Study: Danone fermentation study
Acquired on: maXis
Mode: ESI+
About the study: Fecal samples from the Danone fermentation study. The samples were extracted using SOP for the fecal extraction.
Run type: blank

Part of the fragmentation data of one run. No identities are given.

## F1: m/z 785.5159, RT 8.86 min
81.0304 [0.015]; 87.0436 [0.122]; 200.1225 [0.023]; 229.1439 [0.023]; 258.1681 [0.026]; 261.1691 [0.021]; 287.1816 [0.014]; 316.2004 [0.016];
762.5110 [0.025]; 763.0182 [0.032]; 781.5648 [0.026]; 782.9272 [0.023]; 783.0361 [0.327]; 783.5391 [0.345]; 785.5155 [1.000]

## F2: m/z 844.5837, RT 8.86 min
117.0911 [0.045]; 175.1331 [0.034]; 186.1243 [0.032]; 233.1792 [0.014]; 273.1920 [0.015]; 313.1973 [0.017]; 331.2157 [0.018]; 337.1003 [0.033];
348.7167 [0.013]; 365.1295 [0.021]; 389.2534 [0.031]; 447.2932 [0.022]; 451.9357 [0.017]; 463.2887 [0.012]; 563.9731 [0.013]; 578.9611 [0.015];
777.5223 [0.019]; 807.9980 [0.165]; 833.5505 [0.013]; 834.1534 [0.012]; 837.2912 [0.013]; 840.9146 [0.026]; 841.0707 [0.025]; 841.5718 [0.042];
841.9329 [0.015]; 842.0302 [0.013]; 842.1027 [0.152]; 842.2310 [0.024]; 842.4812 [0.012]; 842.6118 [0.184]; 842.8198 [0.015]; 844.5807 [1.000]

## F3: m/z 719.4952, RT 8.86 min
81.0306 [0.034]; 87.0448 [0.025]; 99.0780 [0.044]; 113.0948 [0.025]; 157.1208 [0.103]; 215.1454 [0.048]; 229.1460 [0.023]; 233.1724 [0.033];
235.1674 [0.047]; 244.1625 [0.023]; 258.1657 [0.033]; 261.0862 [0.025]; 264.1993 [0.030]; 287.1914 [0.042]; 302.8266 [0.026]; 316.2016 [0.023];
322.7020 [0.038]; 329.1762 [0.033]; 382.1201 [0.024]; 383.3190 [0.023]; 429.2765 [0.040]; 513.0303 [0.026]; 561.3511 [0.025]; 634.1012 [0.025];
663.4487 [0.037]; 664.4645 [0.028]; 708.5092 [0.026]; 708.9974 [0.032]; 717.0121 [0.213]; 717.3943 [0.033]; 717.4659 [0.045]; 717.5195 [0.146];
719.4934 [1.000]

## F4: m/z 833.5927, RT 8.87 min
81.0309 [0.168]; 87.0459 [0.137]; 99.0808 [0.290]; 108.0841 [0.163]; 117.0908 [1.000]; 118.0947 [0.192]; 161.0719 [0.104]; 173.1169 [0.122];
175.1330 [0.865]; 176.1378 [0.257]; 186.1250 [0.344]; 214.1400 [0.088]; 215.1449 [0.295]; 229.1107 [0.078]; 233.1773 [0.446]; 242.1746 [0.086];
244.1751 [0.091]; 273.1868 [0.290]; 284.8088 [0.086]; 291.2130 [0.132]; 311.2127 [0.135]; 313.2002 [0.086]; 331.2172 [0.187]; 331.7282 [0.148];
349.2558 [0.080]; 360.2541 [0.098]; 389.2582 [0.109]; 448.3215 [0.101]; 504.3322 [0.080]; 597.8988 [0.078]; 622.4193 [0.109]; 646.3691 [0.083];
650.4862 [0.117]; 662.4568 [0.109]; 808.0134 [0.109]; 813.5405 [0.075]

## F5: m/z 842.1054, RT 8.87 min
81.0310 [0.098]; 101.0613 [0.093]; 101.0956 [0.117]; 117.0889 [0.365]; 118.0963 [0.117]; 158.9207 [0.093]; 175.1369 [0.207]; 211.0986 [0.104];
233.1781 [0.150]; 255.1558 [0.142]; 272.1564 [0.114]; 291.2266 [0.144]; 305.1432 [0.147]; 338.1104 [0.120]; 366.1497 [0.128]; 371.2457 [0.142];
389.2469 [0.128]; 481.3163 [0.106]; 524.0316 [0.104]; 661.4667 [0.098]; 756.9904 [0.153]; 781.0001 [0.112]; 795.4805 [0.104]; 795.5373 [0.109];
832.1282 [0.125]; 833.6027 [0.139]; 837.1149 [0.112]; 838.6232 [0.161]; 839.6001 [0.139]; 840.2649 [0.166]; 842.1037 [1.000]

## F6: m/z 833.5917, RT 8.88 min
81.0314 [0.209]; 99.0792 [0.182]; 100.0850 [0.144]; 115.0747 [0.107]; 117.0908 [0.916]; 157.1211 [0.140]; 175.1343 [1.000]; 176.1374 [0.129];
186.1240 [0.344]; 190.8974 [0.073]; 203.1333 [0.080]; 215.1401 [0.231]; 233.1732 [0.451]; 244.1617 [0.360]; 253.1353 [0.073]; 273.1881 [0.256];
289.1555 [0.080]; 291.2138 [0.182]; 302.2072 [0.140]; 302.7076 [0.080]; 331.2256 [0.138]; 389.2565 [0.138]; 429.2801 [0.133]; 447.2882 [0.080];
487.3187 [0.104]; 545.3692 [0.084]; 563.3732 [0.093]; 603.3913 [0.069]; 677.4406 [0.122]; 728.4773 [0.073]; 764.5600 [0.073]

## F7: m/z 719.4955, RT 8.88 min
87.0422 [0.023]; 135.1197 [0.030]; 157.1201 [0.039]; 200.1192 [0.019]; 203.1343 [0.032]; 206.1416 [0.049]; 215.1718 [0.030]; 235.1598 [0.030];
235.8035 [0.018]; 264.1860 [0.044]; 280.2919 [0.023]; 290.8254 [0.019]; 338.1250 [0.020]; 373.2248 [0.020]; 389.2675 [0.019]; 390.9186 [0.020];
408.8864 [0.018]; 527.3724 [0.020]; 552.6778 [0.026]; 570.3825 [0.020]; 582.3999 [0.018]; 583.7546 [0.021]; 661.4631 [0.031]; 663.4912 [0.030];
698.9939 [0.032]; 713.1149 [0.020]; 716.4888 [0.023]; 717.0140 [0.082]; 717.5129 [0.143]; 717.5980 [0.020]; 719.4957 [1.000]

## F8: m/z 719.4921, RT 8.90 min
81.0329 [0.041]; 87.0456 [0.022]; 99.0792 [0.046]; 100.0853 [0.022]; 101.0941 [0.037]; 117.0921 [0.073]; 118.0920 [0.023]; 158.0851 [0.032];
163.1454 [0.025]; 206.1451 [0.025]; 215.1637 [0.030]; 224.1665 [0.023]; 235.1812 [0.035]; 264.1341 [0.028]; 296.2850 [0.022]; 331.2505 [0.025];
357.7470 [0.025]; 389.2955 [0.020]; 407.3156 [0.023]; 438.8020 [0.025]; 493.6806 [0.044]; 553.1166 [0.031]; 554.3817 [0.020]; 660.4316 [0.025];
663.4385 [0.022]; 698.4413 [0.029]; 698.9742 [0.034]; 716.9457 [0.025]; 717.0145 [0.174]; 717.4218 [0.020]; 717.5205 [0.120]; 719.4936 [1.000]

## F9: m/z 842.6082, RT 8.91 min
81.0324 [0.159]; 117.0908 [0.366]; 118.0964 [0.071]; 175.1330 [0.472]; 176.1333 [0.069]; 215.1457 [0.102]; 244.1748 [0.071]; 255.1566 [0.066];
273.1897 [0.077]; 302.2080 [0.066]; 337.1026 [0.136]; 352.8056 [0.080]; 365.1367 [0.156]; 371.2367 [0.082]; 387.2427 [0.082]; 487.3234 [0.072];
553.3909 [0.062]; 563.3698 [0.129]; 661.4487 [0.072]; 773.1619 [0.069]; 821.0472 [0.071]; 834.0731 [0.090]; 835.1194 [0.069]; 839.5743 [0.110];
839.6289 [0.085]; 840.9005 [0.133]; 841.0901 [0.213]; 842.6129 [1.000]

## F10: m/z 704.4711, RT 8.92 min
81.0309 [0.055]; 99.0823 [0.067]; 101.0737 [0.073]; 115.0806 [0.039]; 116.0760 [0.042]; 117.0853 [0.035]; 157.1229 [0.202]; 161.1096 [0.036];
165.1085 [0.035]; 175.1304 [0.042]; 207.1268 [0.038]; 208.9186 [0.036]; 215.1631 [0.067]; 226.1527 [0.035]; 243.1144 [0.035]; 285.8285 [0.057];
293.1919 [0.049]; 317.2032 [0.037]; 338.1062 [0.051]; 365.1349 [0.751]; 366.1371 [0.054]; 379.1971 [0.036]; 404.8741 [0.037]; 407.2375 [0.057];
429.2981 [0.048]; 481.1195 [0.037]; 487.3253 [0.085]; 579.9816 [0.059]; 649.4103 [0.038]; 652.4492 [0.048]; 653.4630 [0.054]; 665.5865 [0.035];
681.4633 [0.054]; 701.9948 [0.197]; 702.4855 [0.311]; 704.4653 [1.000]

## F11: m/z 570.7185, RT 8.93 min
81.0296 [0.061]; 117.0922 [0.174]; 175.1305 [0.082]; 176.1362 [0.065]; 178.8736 [0.052]; 186.1239 [0.080]; 247.8465 [0.090]; 266.1537 [0.071];
281.2964 [0.105]; 282.2771 [0.367]; 283.2382 [0.067]; 283.2552 [0.078]; 283.2830 [0.338]; 284.2859 [0.159]; 301.3218 [0.065]; 309.3193 [0.172];
310.3155 [0.134]; 311.3162 [0.432]; 312.3166 [0.285]; 313.1996 [0.126]; 319.1975 [0.057]; 326.8720 [0.057]; 327.3298 [0.111]; 328.3400 [0.099];
329.3437 [0.271]; 346.1742 [0.057]; 371.1782 [0.120]; 375.2289 [0.067]; 425.1439 [0.065]; 562.7383 [0.055]; 567.5722 [0.627]; 568.0901 [0.055];
568.5684 [0.224]; 570.7195 [1.000]

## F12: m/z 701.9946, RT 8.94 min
83.0879 [0.252]; 99.0788 [0.471]; 101.0690 [0.319]; 117.0912 [0.244]; 157.1239 [0.546]; 158.1298 [0.286]; 224.1704 [0.244]; 233.1726 [0.269];
242.2968 [0.328]; 264.1831 [0.269]; 272.1855 [0.328]; 293.2017 [0.446]; 304.1548 [0.345]; 319.7409 [0.269]; 337.1096 [0.420]; 337.1360 [0.252];
349.2139 [0.269]; 365.1360 [0.555]; 380.7508 [0.303]; 466.7352 [0.395]; 530.6605 [0.277]; 538.3969 [0.303]; 623.9387 [0.362]; 649.4059 [0.286];
659.4283 [0.303]; 660.4478 [0.479]; 681.9770 [0.286]; 682.4723 [0.261]; 698.3909 [0.277]; 698.4359 [0.689]; 698.4654 [0.731]; 698.9517 [0.815];
699.4356 [0.891]; 699.9880 [1.000]; 700.4772 [0.319]

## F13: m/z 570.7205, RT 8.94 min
85.1033 [0.079]; 95.0102 [0.060]; 99.0791 [0.066]; 186.1308 [0.060]; 215.1392 [0.058]; 233.1228 [0.060]; 258.1689 [0.058]; 273.1880 [0.066];
281.2885 [0.079]; 282.2844 [0.232]; 283.2839 [0.816]; 284.2875 [0.674]; 285.2843 [0.111]; 300.3094 [0.081]; 309.3221 [0.228]; 310.3111 [0.495];
311.3116 [0.418]; 312.3151 [0.260]; 313.2766 [0.051]; 314.9176 [0.053]; 327.3315 [0.111]; 328.3376 [0.275]; 329.3377 [0.064]; 337.1062 [0.104];
438.2966 [0.068]; 487.8846 [0.075]; 503.3109 [0.051]; 505.3574 [0.051]; 553.4253 [0.066]; 562.1294 [0.077]; 567.5746 [1.000]; 567.7100 [0.070];
568.5744 [0.196]; 570.7184 [0.915]

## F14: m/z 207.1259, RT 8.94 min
83.0599 [0.086]; 84.0464 [0.055]; 124.0910 [0.103]; 125.0728 [0.030]; 148.0873 [0.221]; 149.0937 [0.040]; 153.9614 [0.037]; 165.1135 [0.665];
166.1015 [0.224]; 170.1480 [0.029]; 207.1242 [1.000]

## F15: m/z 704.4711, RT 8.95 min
81.0331 [0.037]; 87.0447 [0.081]; 99.0800 [0.113]; 102.0744 [0.031]; 157.1219 [0.094]; 175.1347 [0.044]; 200.1304 [0.026]; 206.1343 [0.062];
206.8701 [0.034]; 235.1572 [0.044]; 247.8442 [0.023]; 264.1763 [0.028]; 290.7301 [0.031]; 337.1057 [0.026]; 349.9901 [0.027]; 365.1384 [0.417];
366.1454 [0.063]; 371.2369 [0.038]; 387.2322 [0.027]; 421.7900 [0.026]; 543.3848 [0.028]; 579.9572 [0.024]; 587.5533 [0.023]; 588.5477 [0.026];
602.1524 [0.026]; 681.4761 [0.038]; 700.6996 [0.029]; 701.1821 [0.027]; 701.3403 [0.030]; 701.4825 [0.034]; 701.9899 [0.227]; 702.4966 [0.244];
702.8627 [0.028]; 704.4692 [1.000]

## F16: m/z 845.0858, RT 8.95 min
81.0320 [0.012]; 87.0436 [0.036]; 88.0478 [0.013]; 117.0737 [0.013]; 117.0919 [0.041]; 175.1357 [0.046]; 175.9948 [0.015]; 186.1216 [0.018];
233.1772 [0.027]; 245.9371 [0.014]; 337.1083 [0.030]; 338.1126 [0.013]; 339.8980 [0.013]; 437.2996 [0.012]; 563.9567 [0.026]; 663.4354 [0.012];
675.9882 [0.035]; 719.4955 [0.013]; 735.4947 [0.012]; 808.0007 [0.182]; 821.0620 [0.013]; 833.5904 [0.021]; 836.5959 [0.016]; 840.9195 [0.020];
841.2089 [0.020]; 841.5853 [0.082]; 841.9048 [0.034]; 841.9664 [0.017]; 842.1128 [0.190]; 842.5984 [0.150]; 842.8242 [0.018]; 842.9779 [0.012];
843.1016 [0.100]; 843.4407 [0.017]; 843.5776 [0.232]; 845.0841 [1.000]

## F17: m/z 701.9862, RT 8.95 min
99.0792 [0.240]; 101.0942 [0.112]; 117.0908 [0.172]; 157.1224 [0.420]; 206.1403 [0.112]; 215.1832 [0.160]; 295.8572 [0.164]; 310.3096 [0.180];
320.1805 [0.136]; 337.1069 [0.328]; 365.1310 [0.196]; 366.9321 [0.112]; 371.1779 [0.120]; 410.2770 [0.136]; 437.2927 [0.112]; 447.9461 [0.124];
536.1669 [0.124]; 650.1250 [0.116]; 652.9170 [0.132]; 665.0087 [0.112]; 681.9761 [0.168]; 698.4637 [0.308]; 698.9595 [1.000]; 699.4553 [0.200];
699.5085 [0.320]; 699.9704 [0.292]; 700.0175 [0.144]; 700.4471 [0.160]; 700.4738 [0.152]; 701.9891 [0.996]

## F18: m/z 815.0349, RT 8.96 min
87.0427 [0.255]; 108.0885 [0.060]; 117.0909 [0.054]; 145.0920 [0.043]; 218.1596 [0.040]; 258.1672 [0.115]; 282.1950 [0.046]; 337.1028 [0.143];
338.1130 [0.054]; 365.1421 [0.051]; 376.7331 [0.044]; 548.3334 [0.041]; 562.3856 [0.039]; 587.4971 [0.051]; 587.5509 [0.267]; 588.5508 [0.049];
597.4336 [0.045]; 701.4744 [0.041]; 728.5028 [0.051]; 741.8300 [0.046]; 755.8137 [0.049]; 763.8354 [0.101]; 764.1664 [0.044]; 765.7932 [0.043];
791.5334 [0.146]; 792.0216 [0.051]; 792.5556 [0.053]; 812.0616 [0.378]; 812.4967 [0.045]; 812.5641 [0.378]; 812.6509 [0.065]; 813.0744 [0.225];
815.0357 [1.000]

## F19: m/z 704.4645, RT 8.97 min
81.0350 [0.064]; 81.0760 [0.061]; 99.0795 [0.125]; 101.0589 [0.061]; 117.0902 [0.045]; 123.0905 [0.047]; 143.0838 [0.066]; 158.1240 [0.091];
176.1365 [0.061]; 177.1700 [0.066]; 196.8516 [0.049]; 207.1105 [0.059]; 233.1693 [0.093]; 234.1806 [0.076]; 235.1470 [0.080]; 250.0054 [0.066];
285.2569 [0.047]; 321.1545 [0.051]; 322.2153 [0.061]; 333.2058 [0.057]; 356.1714 [0.057]; 359.1988 [0.047]; 365.0378 [0.070]; 365.1360 [0.780];
366.1428 [0.150]; 371.1047 [0.057]; 429.2842 [0.117]; 451.7962 [0.047]; 493.3427 [0.049]; 527.2213 [0.047]; 566.3748 [0.064]; 682.8984 [0.053];
701.8075 [0.061]; 701.9877 [0.311]; 702.4880 [0.271]; 704.4680 [1.000]

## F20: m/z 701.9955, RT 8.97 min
81.0327 [0.171]; 99.0829 [0.152]; 115.0654 [0.124]; 117.0917 [0.124]; 157.1182 [0.195]; 169.1586 [0.119]; 191.9016 [0.119]; 197.1178 [0.171];
201.0132 [0.133]; 206.1358 [0.143]; 207.1233 [0.124]; 208.8985 [0.148]; 287.0561 [0.124]; 322.2164 [0.176]; 335.9531 [0.143]; 337.1033 [0.186];
365.1346 [0.443]; 397.1762 [0.143]; 400.7965 [0.129]; 408.2374 [0.167]; 446.7271 [0.133]; 454.3140 [0.109]; 535.3688 [0.119]; 648.9436 [0.129];
681.9803 [0.162]; 682.4690 [0.291]; 683.9777 [0.181]; 698.3906 [0.114]; 698.4473 [0.490]; 698.9285 [0.124]; 699.0628 [0.171]; 699.4697 [1.000];
699.9778 [0.367]; 700.4760 [0.133]

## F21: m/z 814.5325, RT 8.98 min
81.0274 [0.018]; 87.0437 [0.123]; 115.0465 [0.020]; 115.0732 [0.041]; 117.0942 [0.033]; 145.0857 [0.059]; 167.0871 [0.020]; 186.1268 [0.037];
190.2024 [0.020]; 190.9124 [0.020]; 200.1204 [0.037]; 215.1450 [0.025]; 233.1757 [0.034]; 267.1747 [0.018]; 337.1015 [0.030]; 338.0995 [0.018];
365.1410 [0.043]; 396.9084 [0.018]; 398.7812 [0.018]; 531.3205 [0.018]; 584.3937 [0.026]; 587.5489 [0.040]; 588.5609 [0.033]; 764.8630 [0.018];
769.0603 [0.019]; 791.5451 [0.035]; 792.0410 [0.078]; 792.5303 [0.018]; 808.8624 [0.020]; 810.5949 [0.027]; 810.7491 [0.018]; 811.1379 [0.022];
811.3100 [0.024]; 812.0634 [0.260]; 812.5585 [0.262]; 814.5377 [1.000]

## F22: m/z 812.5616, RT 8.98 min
81.0308 [0.211]; 87.0433 [0.975]; 117.0896 [0.308]; 157.1279 [0.121]; 200.1218 [0.328]; 203.1258 [0.150]; 215.1626 [0.166]; 233.1411 [0.121];
233.1809 [0.344]; 249.1724 [0.142]; 285.1997 [0.138]; 290.2093 [0.146]; 304.2253 [0.121]; 307.2036 [0.162]; 313.1881 [0.121]; 335.2075 [0.130];
337.1046 [0.437]; 371.2386 [0.227]; 395.2785 [0.121]; 407.7276 [0.162]; 459.7173 [0.166]; 465.9462 [0.138]; 587.5331 [0.190]; 591.3641 [0.166];
593.3710 [0.146]; 662.4336 [0.121]; 743.5001 [0.150]; 763.5014 [0.121]; 791.5364 [0.397]; 792.0308 [0.348]; 793.0492 [0.356]; 808.5430 [0.255];
809.5871 [0.235]; 810.0653 [0.219]; 810.5614 [0.194]; 812.5629 [1.000]

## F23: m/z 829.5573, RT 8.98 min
81.0321 [0.195]; 87.0439 [0.387]; 115.0775 [0.387]; 117.0924 [1.000]; 167.9390 [0.130]; 175.1340 [0.207]; 185.1236 [0.180]; 186.1238 [0.395];
195.1461 [0.165]; 203.1343 [0.241]; 214.1400 [0.238]; 215.1412 [0.123]; 233.1764 [0.287]; 244.1687 [0.142]; 273.6983 [0.123]; 287.1922 [0.126];
311.1866 [0.138]; 313.1989 [0.107]; 330.2202 [0.123]; 331.0961 [0.115]; 369.1909 [0.107]; 389.2577 [0.134]; 445.2854 [0.107]; 516.8919 [0.111];
587.5488 [0.456]; 588.5523 [0.211]; 647.3902 [0.138]; 677.4405 [0.153]; 737.5143 [0.134]; 805.5607 [0.299]; 806.0533 [0.157]; 817.0997 [0.107];
827.0621 [0.165]; 827.5711 [0.257]; 827.6149 [0.184]; 829.5619 [0.916]

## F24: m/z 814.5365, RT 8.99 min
87.0446 [0.175]; 99.0862 [0.016]; 117.0913 [0.018]; 145.0800 [0.029]; 175.1290 [0.018]; 175.1463 [0.018]; 200.1223 [0.027]; 203.1280 [0.052];
258.1682 [0.022]; 337.1069 [0.031]; 341.1915 [0.020]; 359.2071 [0.019]; 383.9449 [0.023]; 587.5468 [0.066]; 588.5529 [0.031]; 618.4014 [0.020];
762.5225 [0.022]; 763.2349 [0.015]; 763.8515 [0.029]; 764.1950 [0.033]; 764.5309 [0.026]; 776.9205 [0.017]; 791.5414 [0.048]; 792.0286 [0.044];
793.5273 [0.017]; 811.0122 [0.015]; 811.9775 [0.023]; 812.0605 [0.282]; 812.4250 [0.017]; 812.4944 [0.027]; 812.5582 [0.363]; 812.6820 [0.018];
814.5362 [1.000]

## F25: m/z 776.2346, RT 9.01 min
81.0323 [0.117]; 87.0450 [0.236]; 101.0880 [0.092]; 117.0921 [0.142]; 215.1463 [0.106]; 221.0894 [0.133]; 223.0660 [0.200]; 225.0456 [0.250];
225.9276 [0.106]; 230.9897 [0.106]; 268.9806 [0.086]; 277.9727 [0.094]; 281.0491 [0.119]; 285.0067 [0.125]; 297.0856 [0.158]; 299.0577 [0.433];
345.2311 [0.089]; 355.0688 [0.369]; 356.0771 [0.111]; 359.0279 [0.175]; 371.1062 [0.203]; 371.7802 [0.086]; 373.1010 [0.161]; 375.0739 [0.086];
445.1192 [0.164]; 446.1091 [0.169]; 449.9487 [0.097]; 510.3286 [0.094]; 561.9709 [0.181]; 603.5729 [0.086]; 667.0590 [0.094]; 693.9912 [1.000];
694.9924 [0.117]; 736.0306 [0.264]; 760.5520 [0.089]; 774.6270 [0.117]

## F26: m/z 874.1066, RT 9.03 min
81.0334 [0.083]; 81.0699 [0.028]; 117.0888 [0.063]; 131.0355 [0.033]; 185.9896 [0.027]; 186.1230 [0.031]; 207.1188 [0.046]; 211.1405 [0.034];
215.1688 [0.034]; 233.1767 [0.118]; 273.1912 [0.046]; 284.2125 [0.029]; 287.6844 [0.041]; 337.0984 [0.027]; 338.1001 [0.039]; 365.1265 [0.042];
366.1460 [0.035]; 437.7686 [0.030]; 441.2992 [0.029]; 587.5490 [0.045]; 592.4120 [0.038]; 704.4268 [0.031]; 710.5783 [0.029]; 785.9473 [0.037];
786.5342 [0.052]; 798.6858 [0.027]; 817.5244 [0.033]; 821.5902 [0.032]; 837.8802 [0.032]; 853.0612 [0.034]; 870.1306 [0.028]; 871.1300 [0.220];
871.6259 [0.135]; 872.1550 [0.105]; 872.4456 [0.037]; 874.1064 [1.000]

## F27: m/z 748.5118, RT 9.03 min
81.0303 [0.083]; 87.0433 [0.130]; 99.0803 [0.179]; 108.0848 [0.050]; 117.0898 [0.142]; 157.1234 [0.126]; 172.8385 [0.043]; 173.1232 [0.040];
175.1333 [0.189]; 206.1360 [0.047]; 215.1464 [0.128]; 232.8470 [0.044]; 233.1737 [0.150]; 234.1768 [0.050]; 240.0950 [0.040]; 240.8402 [0.039];
244.1676 [0.059]; 255.1559 [0.071]; 264.1866 [0.080]; 273.1932 [0.047]; 276.2096 [0.048]; 291.2185 [0.104]; 311.8856 [0.043]; 337.1010 [0.066];
360.2440 [0.038]; 465.3575 [0.052]; 667.5051 [0.043]; 704.9999 [0.041]; 707.9940 [0.041]; 745.1839 [0.089]; 745.5280 [0.067]; 745.8455 [0.095];
746.0410 [0.118]; 746.2623 [0.050]; 746.5344 [0.059]; 748.5148 [1.000]

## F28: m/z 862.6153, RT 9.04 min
77.0625 [0.069]; 117.0892 [1.000]; 118.0960 [0.102]; 165.1126 [0.089]; 175.1354 [0.414]; 186.1281 [0.185]; 187.1259 [0.079]; 190.9019 [0.178];
215.1463 [0.147]; 233.1758 [0.449]; 258.1570 [0.074]; 272.6956 [0.076]; 273.1888 [0.175]; 282.6956 [0.127]; 291.2145 [0.183]; 299.7307 [0.074];
302.2027 [0.127]; 302.7105 [0.135]; 311.1942 [0.129]; 322.3568 [0.071]; 331.1988 [0.094]; 337.1049 [0.132]; 349.2507 [0.094]; 365.1388 [0.104];
407.3012 [0.112]; 447.8214 [0.079]; 464.2212 [0.071]; 563.3717 [0.091]; 679.9846 [0.071]; 785.9785 [0.079]; 817.5771 [0.089]; 845.8826 [0.086];
851.5781 [0.071]; 860.3270 [0.089]; 860.6075 [0.071]; 860.9170 [0.076]

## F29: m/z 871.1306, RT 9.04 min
81.0300 [0.201]; 87.0446 [0.351]; 99.0827 [0.322]; 102.1027 [0.172]; 115.0764 [0.178]; 117.0938 [0.224]; 157.1041 [0.385]; 175.1322 [0.167];
206.1359 [0.190]; 215.1459 [0.207]; 226.8665 [0.190]; 233.1786 [0.437]; 273.1829 [0.247]; 274.1888 [0.241]; 282.6910 [0.195]; 291.2193 [0.172];
299.7301 [0.172]; 337.1016 [0.310]; 365.1116 [0.218]; 539.3557 [0.293]; 559.5134 [0.155]; 587.5461 [0.316]; 603.4067 [0.201]; 661.4449 [0.190];
664.4495 [0.144]; 677.4355 [0.155]; 785.5300 [0.540]; 787.0593 [0.247]; 800.2217 [0.184]; 830.4852 [0.213]; 844.5817 [0.149]; 847.5054 [0.184];
863.5820 [0.264]; 869.1398 [0.264]; 871.1185 [1.000]

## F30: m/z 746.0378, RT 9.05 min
81.0299 [0.317]; 87.0454 [0.435]; 88.0464 [0.199]; 99.0791 [0.472]; 101.0975 [0.280]; 108.0853 [0.236]; 117.0908 [0.907]; 157.1226 [0.615];
166.1300 [0.230]; 175.1290 [0.919]; 186.1226 [0.217]; 195.8025 [0.286]; 199.1284 [0.255]; 200.1189 [0.329]; 215.1501 [0.298]; 216.1805 [0.292];
224.1723 [0.180]; 233.1744 [1.000]; 234.1763 [0.323]; 254.8101 [0.186]; 273.1761 [0.422]; 285.8885 [0.224]; 291.2247 [0.273]; 295.8531 [0.224];
351.2576 [0.248]; 389.2496 [0.217]; 411.9445 [0.217]; 661.4510 [0.242]; 670.4469 [0.199]; 670.9503 [0.186]; 679.4659 [0.255]; 727.9973 [0.267];
744.0657 [0.261]; 744.1678 [0.516]; 744.5132 [0.280]; 746.0284 [0.503]

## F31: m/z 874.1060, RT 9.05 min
99.0782 [0.018]; 115.0748 [0.037]; 117.0919 [0.041]; 132.9946 [0.014]; 157.1223 [0.016]; 175.1335 [0.060]; 186.1237 [0.019]; 233.1773 [0.039];
273.1832 [0.021]; 331.2301 [0.032]; 337.1034 [0.054]; 360.2546 [0.022]; 365.1418 [0.017]; 367.1515 [0.015]; 507.1898 [0.016]; 587.5479 [0.023];
587.5816 [0.017]; 679.4803 [0.015]; 737.5587 [0.017]; 764.5308 [0.013]; 776.5710 [0.019]; 786.6744 [0.014]; 842.1396 [0.019]; 862.1039 [0.014];
862.6348 [0.021]; 867.5645 [0.013]; 870.6185 [0.022]; 871.1232 [0.309]; 871.3651 [0.013]; 871.4365 [0.017]; 871.5298 [0.021]; 871.6291 [0.217];
872.1348 [0.107]; 872.2178 [0.021]; 872.6016 [0.092]; 874.1036 [1.000]

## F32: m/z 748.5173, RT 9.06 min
81.0312 [0.044]; 87.0424 [0.029]; 99.0795 [0.037]; 108.0863 [0.106]; 117.0926 [0.068]; 118.0940 [0.041]; 146.1127 [0.043]; 157.1203 [0.049];
166.1266 [0.053]; 175.1342 [0.131]; 186.1239 [0.048]; 190.9041 [0.032]; 206.1443 [0.063]; 215.1500 [0.140]; 233.1500 [0.031]; 233.1813 [0.052];
244.1646 [0.056]; 258.1701 [0.039]; 279.1993 [0.029]; 313.1987 [0.034]; 331.2061 [0.030]; 337.1094 [0.033]; 369.7686 [0.039]; 389.2408 [0.043];
429.2786 [0.034]; 439.7630 [0.034]; 463.9706 [0.037]; 466.2985 [0.032]; 506.3421 [0.028]; 727.4920 [0.031]; 729.5608 [0.033]; 745.5042 [0.045];
746.0399 [0.099]; 746.5657 [0.136]; 746.8475 [0.032]; 748.5121 [1.000]

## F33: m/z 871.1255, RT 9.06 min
81.0304 [0.243]; 101.0938 [0.243]; 116.0833 [0.159]; 117.0892 [0.531]; 122.1121 [0.150]; 142.9397 [0.142]; 191.1260 [0.173]; 233.1741 [0.261];
255.1552 [0.173]; 258.1685 [0.203]; 365.1388 [0.159]; 366.1374 [0.212]; 371.2336 [0.195]; 429.2876 [0.288]; 447.2855 [0.230]; 661.4763 [0.155];
807.9482 [0.173]; 815.2444 [0.150]; 862.5897 [0.173]; 863.1182 [0.230]; 868.6372 [0.248]; 868.6774 [0.208]; 871.1215 [1.000]

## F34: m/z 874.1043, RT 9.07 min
99.0786 [0.013]; 101.0987 [0.011]; 117.0910 [0.058]; 118.0865 [0.010]; 175.1337 [0.047]; 215.1397 [0.010]; 233.1748 [0.031]; 244.1692 [0.022];
273.1920 [0.031]; 302.2107 [0.010]; 313.1999 [0.013]; 337.1094 [0.010]; 349.2597 [0.012]; 365.1430 [0.023]; 371.2432 [0.011]; 437.3810 [0.012];
561.5218 [0.010]; 666.1302 [0.012]; 679.4387 [0.011]; 793.3602 [0.011]; 862.5909 [0.010]; 863.1187 [0.015]; 869.2217 [0.010]; 870.1475 [0.020];
870.6037 [0.018]; 871.0463 [0.016]; 871.1298 [0.242]; 871.5526 [0.018]; 871.6260 [0.167]; 871.9337 [0.012]; 872.1316 [0.125]; 872.2798 [0.014];
872.5977 [0.085]; 874.1048 [1.000]

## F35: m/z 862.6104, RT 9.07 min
81.0318 [0.075]; 101.0917 [0.103]; 115.0735 [0.148]; 117.0901 [1.000]; 118.0952 [0.160]; 175.1348 [0.449]; 176.1322 [0.093]; 186.1223 [0.243];
190.9070 [0.093]; 215.1460 [0.413]; 233.1746 [0.692]; 244.1693 [0.227]; 255.1544 [0.077]; 264.1829 [0.109]; 270.7191 [0.117]; 273.1851 [0.277];
280.9515 [0.091]; 291.2243 [0.071]; 302.2088 [0.138]; 311.1801 [0.075]; 319.7495 [0.099]; 331.2245 [0.180]; 333.2316 [0.067]; 359.1896 [0.093];
359.8079 [0.069]; 360.2535 [0.085]; 360.7549 [0.107]; 365.1357 [0.079]; 389.2546 [0.085]; 399.2956 [0.075]; 416.2249 [0.071]; 429.2835 [0.083];
505.3241 [0.087]; 779.6753 [0.067]; 853.6004 [0.081]; 859.1995 [0.075]

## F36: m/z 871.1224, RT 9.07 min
117.0912 [0.541]; 175.1342 [0.143]; 207.1222 [0.103]; 213.1134 [0.108]; 233.1694 [0.492]; 247.8331 [0.081]; 273.1816 [0.081]; 291.1638 [0.081];
302.2159 [0.111]; 411.2744 [0.095]; 498.5929 [0.089]; 534.3832 [0.081]; 545.3633 [0.103]; 560.5183 [0.086]; 764.2119 [0.078]; 777.5670 [0.076];
778.9202 [0.089]; 786.0278 [0.124]; 862.6052 [0.168]; 863.0911 [0.097]; 868.6597 [0.111]; 869.1450 [0.219]; 871.1213 [1.000]

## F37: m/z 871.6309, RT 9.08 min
87.0451 [0.084]; 101.0740 [0.071]; 117.0915 [0.289]; 131.0344 [0.084]; 175.1301 [0.247]; 186.1343 [0.101]; 200.1281 [0.076]; 215.1496 [0.114];
233.1802 [0.155]; 244.1700 [0.150]; 291.2109 [0.074]; 337.1054 [0.086]; 338.1022 [0.092]; 365.1395 [0.155]; 505.3491 [0.081]; 526.3416 [0.062];
587.5630 [0.064]; 679.4694 [0.072]; 785.5151 [0.061]; 853.5970 [0.062]; 859.2076 [0.066]; 862.6080 [0.092]; 863.1182 [0.079]; 863.6161 [0.111];
866.1975 [0.071]; 868.6451 [0.198]; 868.7125 [0.086]; 869.1591 [0.229]; 869.6450 [0.071]; 871.6278 [1.000]

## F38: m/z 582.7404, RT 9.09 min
81.0304 [1.000]; 81.0730 [0.312]; 101.0707 [0.219]; 101.0976 [0.227]; 117.0954 [0.430]; 147.0543 [0.258]; 162.8945 [0.266]; 175.1332 [0.891];
176.1411 [0.250]; 186.1261 [0.703]; 190.8996 [0.258]; 215.1586 [0.234]; 233.1805 [0.227]; 235.2598 [0.195]; 242.2832 [0.328]; 244.1672 [0.242];
247.8409 [0.336]; 273.1827 [0.703]; 282.2766 [0.570]; 291.2185 [0.500]; 299.3086 [0.219]; 308.2956 [0.461]; 310.3164 [0.351]; 331.7179 [0.211];
365.1411 [0.227]; 447.2942 [0.266]; 458.3787 [0.219]; 517.4443 [0.195]; 543.3821 [0.258]; 554.3966 [0.234]; 559.8587 [0.227]; 564.5689 [0.227];
579.5388 [0.477]; 579.6614 [0.242]

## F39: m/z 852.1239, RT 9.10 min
117.0919 [0.165]; 175.1314 [0.247]; 204.1546 [0.046]; 233.1717 [0.126]; 291.2198 [0.087]; 675.9832 [0.096]; 808.0002 [1.000]; 809.0011 [0.163];
850.0542 [0.100]

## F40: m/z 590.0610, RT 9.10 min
310.3070 [0.074]; 587.5508 [1.000]; 588.5514 [0.436]; 590.0662 [0.283]
